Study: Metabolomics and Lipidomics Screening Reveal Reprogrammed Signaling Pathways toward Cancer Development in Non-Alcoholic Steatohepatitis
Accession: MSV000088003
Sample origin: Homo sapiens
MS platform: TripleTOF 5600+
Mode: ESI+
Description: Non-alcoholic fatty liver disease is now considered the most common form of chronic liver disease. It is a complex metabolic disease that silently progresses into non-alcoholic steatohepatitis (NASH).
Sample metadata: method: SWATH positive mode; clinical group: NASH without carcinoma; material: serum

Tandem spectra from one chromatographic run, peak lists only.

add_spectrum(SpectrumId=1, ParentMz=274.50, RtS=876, mz=np.array([57.0706, 81.0698, 119.0850, 121.0297, 121.0650, 121.1008, 133.1037, 149.0233, 150.0272, 163.1455, 201.0464, 205.0829, 215.1790, 241.1831, 254.2487, 256.2981, 257.1842, 271.2412, 272.2498]), intensity=np.array([30, 26, 28, 47, 64, 31, 24, 999, 116, 23, 35, 44, 26, 34, 29, 63, 21, 183, 56]))

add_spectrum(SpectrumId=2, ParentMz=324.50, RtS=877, mz=np.array([81.0685, 83.0868, 109.1003, 111.1149, 112.8956, 113.0577, 135.0798, 135.1131, 147.1147, 149.1344, 151.1072, 155.0914, 157.1005, 159.1195, 163.0348, 165.1574, 171.1339, 174.9870, 197.9226, 205.1007, 207.1722, 225.1731, 283.1622, 285.1863, 293.2003, 297.1591, 301.3216, 303.2283, 305.1004, 307.2652, 310.1389, 314.3387, 315.3432, 318.2941, 319.3070, 320.3006]), intensity=np.array([120, 125, 104, 117, 185, 899, 114, 137, 107, 131, 122, 133, 134, 106, 254, 167, 189, 141, 102, 115, 132, 102, 109, 213, 98, 125, 118, 166, 134, 106, 160, 999, 197, 204, 157, 177]))

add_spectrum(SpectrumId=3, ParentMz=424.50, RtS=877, mz=np.array([59.0615, 69.0342, 83.0498, 85.0296, 93.0704, 105.0696, 106.0736, 111.0455, 119.0507, 121.0657, 122.0689, 127.0405, 129.0560, 147.0667, 263.0924, 267.1249, 268.1285, 281.1047, 321.2599, 339.2698, 369.1702, 387.1803, 388.1852, 389.1881, 404.2091, 405.2086, 409.1635, 410.1684, 411.1685, 414.3016, 415.3068]), intensity=np.array([26, 82, 29, 27, 61, 880, 107, 53, 52, 999, 168, 22, 157, 205, 33, 322, 82, 81, 32, 53, 67, 520, 367, 109, 96, 31, 449, 153, 28, 261, 72]))

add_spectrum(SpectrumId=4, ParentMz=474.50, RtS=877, mz=np.array([107.0868, 135.1168, 147.0670, 147.1170, 149.1340, 159.1175, 161.1338, 163.1486, 201.1645, 207.0337, 215.1806, 221.0860, 271.2431, 272.2458, 289.2518, 321.2581, 322.2636, 339.2683, 340.2714, 341.0197, 342.0240, 369.1203, 414.3002, 415.3057, 416.3048, 425.1374, 429.0906, 430.0908, 432.3102, 433.3140, 445.1185, 447.1204, 450.3226, 451.3286, 465.2811, 472.3022]), intensity=np.array([54, 66, 70, 66, 71, 58, 87, 79, 62, 61, 102, 74, 341, 59, 63, 140, 61, 192, 60, 163, 58, 61, 999, 550, 105, 58, 102, 54, 201, 95, 122, 52, 248, 106, 67, 469]))

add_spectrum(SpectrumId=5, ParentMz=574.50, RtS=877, mz=np.array([180.1019, 303.1704, 357.2819, 365.3304, 425.1385, 426.1452, 526.2315, 541.3882, 551.2902, 552.3375, 553.2774, 553.3326, 554.3238, 555.2507, 555.3289, 556.2158, 557.2828, 559.2037, 559.2833, 560.2182, 561.2011, 561.3589, 562.3593, 563.2432, 563.3332, 565.3137, 566.3450, 567.2830, 568.3401, 569.1870, 569.2949, 569.3631, 571.3085]), intensity=np.array([114, 189, 152, 99, 360, 107, 200, 109, 144, 127, 145, 99, 99, 128, 128, 132, 139, 999, 236, 435, 291, 100, 134, 251, 235, 112, 286, 213, 135, 135, 112, 201, 208]))

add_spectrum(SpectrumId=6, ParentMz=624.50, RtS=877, mz=np.array([221.0827, 266.9960, 281.0533, 355.0695, 356.0699, 357.0692, 365.3210, 383.3358, 399.3197, 409.1628, 415.3248, 416.3062, 425.1302, 526.2108, 559.2117, 559.3592, 603.3354, 606.2881, 608.3953, 609.3159, 610.1819, 610.3829, 611.1852, 611.2380, 612.1931, 613.1826, 613.4044, 614.1802, 614.3322, 615.2072, 615.4160, 616.3847, 617.1689, 617.3151, 619.1654, 620.3713]), intensity=np.array([141, 146, 302, 835, 216, 129, 254, 111, 175, 134, 151, 100, 90, 95, 216, 86, 102, 230, 98, 113, 999, 172, 530, 292, 612, 254, 122, 85, 136, 99, 103, 85, 108, 118, 141, 85]))

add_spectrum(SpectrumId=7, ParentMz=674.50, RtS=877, mz=np.array([165.1606, 189.1628, 221.0830, 284.2545, 285.1842, 302.2137, 303.2182, 341.0196, 342.0241, 355.0612, 366.1278, 387.1773, 409.1596, 410.1754, 425.1352, 426.1429, 429.0883, 430.0832, 530.2404, 639.5429, 651.3369, 652.3548, 653.3449, 655.2885, 656.2844, 657.2192, 657.2874, 658.2394, 658.3424, 659.3442, 662.1511, 663.2975, 664.1999, 665.3319, 667.3447, 672.2098]), intensity=np.array([101, 102, 135, 149, 452, 999, 260, 269, 106, 112, 110, 113, 228, 111, 271, 133, 401, 149, 99, 108, 587, 183, 275, 238, 146, 110, 227, 123, 240, 148, 110, 98, 98, 197, 117, 99]))

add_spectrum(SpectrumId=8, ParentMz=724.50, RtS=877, mz=np.array([409.1615, 410.1632, 416.2136, 425.1386, 426.1402, 427.1378, 559.2131, 560.2078, 685.3336, 693.3461, 701.2144, 701.2911, 701.3439, 702.3491, 702.4799, 703.3419, 704.3292, 704.4941, 705.3279, 705.3771, 706.3433, 706.4108, 707.3195, 708.0671, 709.2405, 711.3501, 713.3730, 715.2169, 715.2853, 716.4033, 717.2117, 717.3395, 718.3589, 719.1846, 720.3604, 721.3094]), intensity=np.array([505, 256, 275, 999, 237, 270, 435, 183, 149, 171, 172, 194, 390, 357, 141, 378, 336, 172, 369, 163, 196, 163, 194, 151, 131, 195, 131, 153, 152, 131, 208, 164, 371, 196, 175, 503]))

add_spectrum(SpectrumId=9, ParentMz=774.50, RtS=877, mz=np.array([105.0710, 120.0803, 184.0745, 267.1228, 387.1792, 388.1843, 404.2055, 405.2106, 409.1630, 410.1663, 411.1637, 416.2112, 425.1391, 758.2144, 758.5595]), intensity=np.array([31, 33, 24, 32, 373, 113, 256, 69, 999, 292, 37, 41, 60, 25, 43]))

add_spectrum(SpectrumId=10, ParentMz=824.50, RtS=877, mz=np.array([416.2193, 425.1342, 426.1404, 427.1377, 428.1399, 811.3106, 812.3049]), intensity=np.array([24, 999, 364, 242, 51, 52, 26]))

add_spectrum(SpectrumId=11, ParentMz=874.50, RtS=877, mz=np.array([86.0972, 120.0812, 129.1016, 130.0499, 136.0765, 147.0765, 248.1235, 387.1756, 398.2013, 409.1601, 410.1602, 416.2116, 417.2212, 425.1369, 426.1429, 556.2643, 645.3249, 684.3309, 702.3456, 703.3513, 815.4286, 854.2377, 858.4713, 859.4609, 865.5074, 871.4183]), intensity=np.array([219, 616, 157, 154, 490, 272, 427, 156, 256, 646, 182, 947, 270, 999, 239, 167, 152, 193, 629, 279, 175, 147, 248, 215, 187, 201]))

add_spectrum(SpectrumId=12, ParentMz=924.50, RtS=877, mz=np.array([86.0974, 120.0818, 130.0501, 136.0767, 147.0773, 230.1140, 248.1243, 270.1478, 288.1516, 398.1988, 416.2159, 417.2201, 425.1366, 488.2740, 511.2548, 526.2594, 544.2723, 556.2738, 574.2818, 645.3184, 684.3303, 702.3430, 703.3371, 740.3013, 798.4083, 815.4200, 915.4403, 917.3453, 919.8180, 919.9312, 920.1259, 921.9804, 922.1207, 922.2762, 922.5342, 924.5007]), intensity=np.array([140, 419, 123, 389, 265, 118, 369, 178, 164, 261, 999, 241, 121, 102, 101, 113, 149, 135, 104, 115, 177, 455, 190, 96, 117, 131, 110, 103, 136, 159, 145, 174, 139, 117, 117, 107]))

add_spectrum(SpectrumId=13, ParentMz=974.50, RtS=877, mz=np.array([120.0800, 130.0514, 136.0753, 147.0764, 248.1247, 270.1469, 288.1534, 398.1953, 416.2140, 417.2171, 544.2777, 556.2673, 645.3192, 684.3209, 702.3427, 703.3412, 797.4253, 815.4258, 944.4781, 966.2329, 966.4470, 968.6791, 968.8105, 970.1498, 970.7161, 970.8170, 970.9351, 971.0753, 971.2629, 971.3699, 971.9806, 972.1014, 972.3677, 972.9412]), intensity=np.array([347, 118, 257, 245, 341, 117, 135, 237, 999, 271, 145, 150, 168, 199, 536, 216, 99, 187, 127, 89, 91, 134, 94, 93, 148, 95, 141, 267, 108, 103, 105, 91, 160, 95]))

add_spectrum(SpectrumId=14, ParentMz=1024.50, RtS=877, mz=np.array([120.0790, 136.0738, 147.0762, 248.1229, 270.1410, 288.1542, 398.2018, 416.2138, 417.2144, 544.2683, 556.2639, 645.3167, 684.3313, 702.3348, 703.3323, 815.4144, 816.4152, 944.4670, 1020.4465, 1022.8895]), intensity=np.array([205, 182, 225, 291, 138, 181, 182, 999, 254, 128, 144, 162, 223, 525, 179, 147, 113, 101, 94, 113]))

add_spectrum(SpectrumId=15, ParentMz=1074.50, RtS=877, mz=np.array([120.0800, 136.0759, 147.0757, 248.1226, 270.1444, 288.1554, 398.2028, 416.2122, 417.2150, 544.2706, 556.2756, 645.3163, 684.3235, 702.3355, 703.3398, 815.4113]), intensity=np.array([171, 135, 199, 276, 113, 194, 165, 999, 254, 157, 117, 150, 162, 497, 253, 122]))

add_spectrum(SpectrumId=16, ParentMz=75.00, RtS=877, mz=np.array([51.0234, 53.0036, 53.0396, 55.0543, 58.0643, 59.0484, 60.0508, 60.0813, 61.0282, 63.0201, 65.0359, 67.0558, 69.0436]), intensity=np.array([79, 188, 89, 27, 38, 999, 77, 28, 114, 39, 39, 40, 223]))

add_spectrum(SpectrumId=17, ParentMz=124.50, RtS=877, mz=np.array([51.0212, 55.0521, 56.0491, 58.0640, 59.0483, 59.0722, 60.0437, 61.0342, 65.0375, 67.0529, 70.0636, 72.0812, 73.0631, 74.0523, 77.0378, 79.0513, 80.0293, 84.9576, 89.0581, 91.0518, 92.0543, 93.0590, 100.0712, 103.0562, 107.0754, 108.0782, 114.0949, 114.8897, 115.0496, 118.0856, 119.0590, 119.0839, 121.0291, 121.0867, 122.0641, 122.0970]), intensity=np.array([78, 88, 164, 597, 761, 319, 77, 87, 388, 137, 191, 148, 227, 119, 357, 130, 98, 59, 69, 209, 79, 167, 82, 55, 123, 161, 292, 58, 117, 999, 121, 99, 312, 80, 61, 142]))

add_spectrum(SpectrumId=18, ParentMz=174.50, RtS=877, mz=np.array([55.0536, 58.0680, 73.0665, 77.0381, 84.9598, 89.0665, 91.0561, 93.0648, 102.0952, 107.0878, 112.8972, 115.0513, 117.0633, 121.0305, 129.0726, 133.0700, 133.1018, 134.0515, 135.0466, 135.1103, 141.0972, 149.0240, 150.0280, 151.1211, 152.1439, 157.1004, 158.1024, 158.1541, 159.0756, 161.0983, 162.1158, 163.0412, 169.0781, 170.1008, 171.1532, 172.0991]), intensity=np.array([138, 147, 136, 146, 184, 138, 247, 218, 141, 124, 169, 177, 187, 117, 180, 183, 161, 137, 278, 230, 118, 463, 186, 286, 196, 167, 165, 999, 193, 160, 270, 153, 198, 259, 130, 139]))

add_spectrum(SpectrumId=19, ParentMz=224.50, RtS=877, mz=np.array([55.0545, 77.0371, 81.0689, 91.0515, 93.0694, 95.0837, 117.0691, 119.0840, 121.0277, 131.0855, 133.0983, 140.9956, 145.1024, 146.0781, 149.0230, 158.0258, 159.0681, 165.0539, 173.0835, 175.1476, 177.0547, 177.1230, 195.1340, 205.1589, 206.1568, 207.1643, 208.0967, 209.1487, 211.1692, 214.0929, 216.1013, 217.1056, 217.1801, 219.1736, 220.1810, 221.1777]), intensity=np.array([229, 192, 159, 173, 193, 191, 177, 154, 235, 228, 136, 189, 142, 137, 999, 177, 258, 233, 155, 199, 151, 169, 184, 856, 156, 177, 177, 144, 179, 219, 140, 361, 173, 182, 283, 263]))

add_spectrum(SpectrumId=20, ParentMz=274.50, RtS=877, mz=np.array([57.0703, 114.8950, 119.0849, 121.0277, 121.0651, 133.0978, 149.0227, 149.1272, 150.0261, 161.1356, 193.1163, 201.0470, 205.0870, 215.1774, 254.2480, 256.2995, 259.2053, 268.1283, 269.2209, 271.2416, 272.2483]), intensity=np.array([28, 21, 29, 39, 43, 24, 999, 22, 105, 23, 20, 33, 56, 31, 35, 47, 22, 22, 20, 125, 42]))

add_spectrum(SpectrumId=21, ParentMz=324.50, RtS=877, mz=np.array([69.0685, 91.0584, 111.1147, 112.8957, 113.0578, 114.0634, 114.8915, 121.0997, 151.0511, 161.1275, 163.0367, 187.1296, 190.1619, 199.1672, 207.1683, 209.1127, 214.1521, 225.1689, 228.1177, 237.1401, 249.1537, 286.1676, 299.2106, 300.2842, 301.1585, 303.2280, 306.2774, 307.1795, 311.2181, 312.3275, 313.2268, 314.3387, 315.3445, 318.2745, 319.1829, 320.2904]), intensity=np.array([118, 114, 241, 199, 999, 181, 199, 119, 160, 131, 194, 133, 164, 137, 156, 125, 119, 196, 130, 126, 129, 164, 113, 150, 112, 170, 151, 113, 115, 345, 172, 906, 407, 136, 116, 214]))

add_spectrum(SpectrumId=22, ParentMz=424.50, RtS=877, mz=np.array([69.0342, 83.0498, 85.0293, 91.0434, 93.0706, 105.0696, 106.0737, 111.0443, 119.0498, 121.0654, 122.0684, 129.0559, 147.0665, 263.0943, 267.1240, 268.1289, 281.1033, 321.2597, 339.2687, 369.1703, 387.1802, 388.1855, 389.1886, 404.2094, 405.2141, 409.1640, 410.1678, 411.1710, 414.3011, 415.3058]), intensity=np.array([94, 35, 29, 24, 72, 999, 115, 64, 57, 967, 283, 157, 199, 29, 337, 102, 78, 41, 70, 71, 522, 369, 106, 92, 32, 583, 210, 40, 417, 117]))

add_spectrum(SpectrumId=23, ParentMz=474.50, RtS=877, mz=np.array([121.1010, 135.1174, 147.1170, 149.1325, 159.1159, 161.1313, 163.1476, 175.1478, 201.1634, 207.0322, 215.1785, 221.0855, 271.2444, 272.2479, 281.0532, 289.2545, 321.2570, 322.2654, 339.2681, 340.2733, 341.0187, 342.0180, 369.1249, 414.3012, 415.3077, 416.3129, 425.1352, 429.0883, 432.3094, 433.3124, 445.1179, 446.1215, 450.3211, 451.3280, 465.2849, 472.3034]), intensity=np.array([54, 63, 49, 49, 60, 111, 76, 56, 66, 52, 146, 62, 385, 77, 44, 56, 138, 65, 203, 65, 138, 55, 56, 999, 534, 100, 57, 58, 240, 104, 122, 54, 217, 93, 44, 401]))

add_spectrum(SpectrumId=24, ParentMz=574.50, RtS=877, mz=np.array([184.0753, 303.1677, 305.1870, 357.2755, 365.3222, 409.1252, 425.1317, 468.2499, 510.2525, 519.2444, 526.2352, 541.3903, 551.2365, 552.2775, 555.2548, 556.2677, 558.2910, 559.2000, 559.2949, 560.2015, 560.3550, 561.2784, 562.2081, 562.3394, 563.2156, 563.3292, 564.3373, 564.4023, 565.3221, 568.3431, 569.2366, 569.3111, 571.2811]), intensity=np.array([114, 126, 98, 159, 161, 94, 415, 126, 217, 122, 193, 98, 110, 98, 165, 144, 188, 999, 144, 371, 144, 127, 144, 156, 132, 211, 145, 121, 105, 201, 257, 129, 151]))

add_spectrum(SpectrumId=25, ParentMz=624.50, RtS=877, mz=np.array([221.0848, 266.9994, 281.0541, 355.0712, 356.0723, 357.0724, 395.3094, 397.3121, 399.3287, 400.9962, 413.3097, 425.1382, 543.2338, 559.2176, 559.3618, 571.2614, 573.3112, 603.1782, 606.2889, 607.3348, 609.2778, 609.3486, 610.1816, 611.2021, 612.1924, 613.1809, 613.3004, 614.1663, 614.3220, 615.1884, 616.1863, 617.1649, 617.3130, 618.3238, 619.4796, 620.4795]), intensity=np.array([210, 108, 150, 767, 183, 176, 99, 121, 286, 100, 116, 174, 100, 143, 122, 205, 102, 153, 251, 106, 141, 110, 999, 877, 332, 111, 173, 97, 97, 146, 177, 97, 177, 111, 155, 146]))

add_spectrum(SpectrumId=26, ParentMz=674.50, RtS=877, mz=np.array([165.1659, 207.1713, 266.2492, 285.1859, 286.1902, 301.1539, 302.2143, 303.2171, 304.2088, 341.0184, 355.0679, 409.1607, 410.1609, 425.1432, 429.0889, 511.2835, 526.2327, 527.2499, 651.3449, 652.3354, 652.3718, 653.3504, 655.2861, 656.2816, 656.3922, 657.2858, 657.3451, 659.3030, 660.1325, 660.3115, 663.3674, 664.3625, 666.3151, 667.2565, 669.3115, 671.2838]), intensity=np.array([117, 92, 152, 328, 94, 105, 999, 156, 120, 155, 167, 148, 130, 123, 143, 100, 219, 142, 783, 96, 193, 193, 216, 119, 101, 120, 102, 159, 124, 148, 125, 125, 188, 125, 154, 131]))

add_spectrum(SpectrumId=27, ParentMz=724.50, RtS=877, mz=np.array([120.0829, 409.1659, 416.2130, 417.2126, 425.1326, 426.1280, 511.2639, 526.2316, 559.2054, 674.3168, 700.1490, 701.2896, 701.3511, 701.5024, 702.3075, 702.3520, 703.3296, 703.3865, 705.3400, 706.3499, 708.3926, 709.3408, 709.4167, 710.4014, 711.3100, 711.8450, 713.3290, 715.3644, 717.2402, 717.3350, 717.4506, 718.2308, 718.4302, 719.3693, 720.4468, 721.4127]), intensity=np.array([241, 593, 389, 218, 944, 212, 210, 539, 625, 227, 231, 282, 257, 231, 232, 999, 413, 246, 701, 221, 274, 273, 286, 456, 259, 207, 273, 313, 443, 314, 222, 340, 248, 354, 287, 275]))

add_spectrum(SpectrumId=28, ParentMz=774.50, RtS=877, mz=np.array([120.0806, 136.0766, 267.1237, 387.1800, 388.1843, 404.2056, 405.2076, 409.1620, 410.1662, 411.1663, 416.2135, 425.1363, 758.5596, 759.5723]), intensity=np.array([37, 26, 26, 249, 68, 171, 43, 999, 328, 56, 33, 38, 43, 25]))

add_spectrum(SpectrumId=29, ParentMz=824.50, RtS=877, mz=np.array([425.1342, 426.1407, 427.1383, 428.1393, 811.3099]), intensity=np.array([999, 419, 166, 33, 31]))

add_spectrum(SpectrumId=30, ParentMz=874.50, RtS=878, mz=np.array([86.0966, 120.0816, 130.0502, 136.0762, 147.0770, 248.1239, 270.1443, 330.1881, 387.1810, 398.1956, 399.2035, 409.1615, 410.1692, 416.2151, 417.2156, 425.1371, 426.1402, 427.1439, 440.2139, 511.2481, 526.2626, 544.2715, 556.2797, 626.2957, 645.3341, 684.3261, 702.3383, 703.3367, 739.3779, 798.4094, 815.4357, 855.4090, 858.4742, 859.4584, 872.1345]), intensity=np.array([166, 549, 204, 498, 242, 347, 264, 134, 141, 374, 169, 504, 172, 999, 399, 881, 249, 174, 142, 133, 176, 212, 196, 135, 152, 180, 632, 224, 153, 221, 216, 183, 251, 154, 155]))
